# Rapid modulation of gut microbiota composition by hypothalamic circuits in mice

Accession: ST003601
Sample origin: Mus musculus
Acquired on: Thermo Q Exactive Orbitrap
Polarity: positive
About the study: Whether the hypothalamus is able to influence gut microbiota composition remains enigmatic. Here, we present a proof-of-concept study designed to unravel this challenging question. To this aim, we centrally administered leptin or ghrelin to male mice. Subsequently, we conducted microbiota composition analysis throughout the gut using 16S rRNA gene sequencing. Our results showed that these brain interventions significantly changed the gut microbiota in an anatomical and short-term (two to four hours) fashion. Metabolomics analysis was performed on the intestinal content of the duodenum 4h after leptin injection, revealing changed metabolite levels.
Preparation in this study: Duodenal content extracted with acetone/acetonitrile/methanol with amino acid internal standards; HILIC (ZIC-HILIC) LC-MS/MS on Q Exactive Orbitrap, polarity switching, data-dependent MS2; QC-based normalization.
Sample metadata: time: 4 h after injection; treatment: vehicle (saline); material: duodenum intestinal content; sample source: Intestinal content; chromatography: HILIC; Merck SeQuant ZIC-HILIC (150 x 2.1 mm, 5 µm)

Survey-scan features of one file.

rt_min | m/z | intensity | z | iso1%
3.78 | 428.3518 | 1.9e5 | - | -
3.78 | 659.4810 | 1.7e5 | 2 | 58
3.78 | 316.1862 | 1.5e5 | - | -
3.78 | 412.3567 | 1.5e5 | - | -
3.78 | 415.2545 | 1.4e5 | - | -
3.78 | 144.1746 | 1.3e5 | - | -
3.78 | 152.1070 | 1.3e5 | - | -
3.78 | 424.3564 | 1.0e5 | - | -
3.78 | 514.3228 | 8.5e4 | - | -
3.78 | 442.2656 | 8.0e4 | - | -
3.78 | 105.9534 | 7.1e4 | - | -
3.78 | 512.2672 | 5.8e4 | - | -
3.78 | 190.0896 | 5.7e4 | - | -
3.78 | 548.3247 | 5.6e4 | - | -
3.78 | 427.2547 | 5.2e4 | - | -
3.78 | 701.5099 | 3.7e4 | - | -
3.78 | 73.0841 | 3.2e4 | - | -
3.78 | 99.0552 | 3.2e4 | - | -
3.78 | 311.1233 | 3.1e4 | - | -
3.78 | 72.0444 | 2.8e4 | - | -
3.83 | 182.1903 | 1.4e6 | - | -
3.83 | 498.3243 | 2.2e5 | 1 | 33
3.83 | 286.1756 | 1.7e5 | - | -
3.83 | 415.2182 | 1.3e5 | - | -
3.83 | 212.1279 | 1.2e5 | - | -
3.83 | 233.1838 | 8.4e4 | - | -
3.83 | 463.2520 | 7.9e4 | - | -
3.83 | 403.2006 | 6.4e4 | - | -
3.83 | 196.1331 | 4.9e4 | - | -
3.83 | 95.0635 | 4.6e4 | - | -
3.83 | 369.3513 | 4.0e4 | - | -
3.83 | 68.0495 | 3.0e4 | - | -
3.83 | 251.1847 | 2.8e4 | - | -
3.89 | 416.3884 | 5.7e5 | - | -
3.89 | 60.0447 | 3.5e5 | - | -
3.89 | 183.0763 | 1.6e5 | - | -
3.89 | 389.1848 | 8.2e4 | - | -
3.89 | 442.2294 | 5.3e4 | - | -
3.89 | 517.2642 | 4.5e4 | - | -
3.89 | 136.0756 | 3.1e4 | - | -
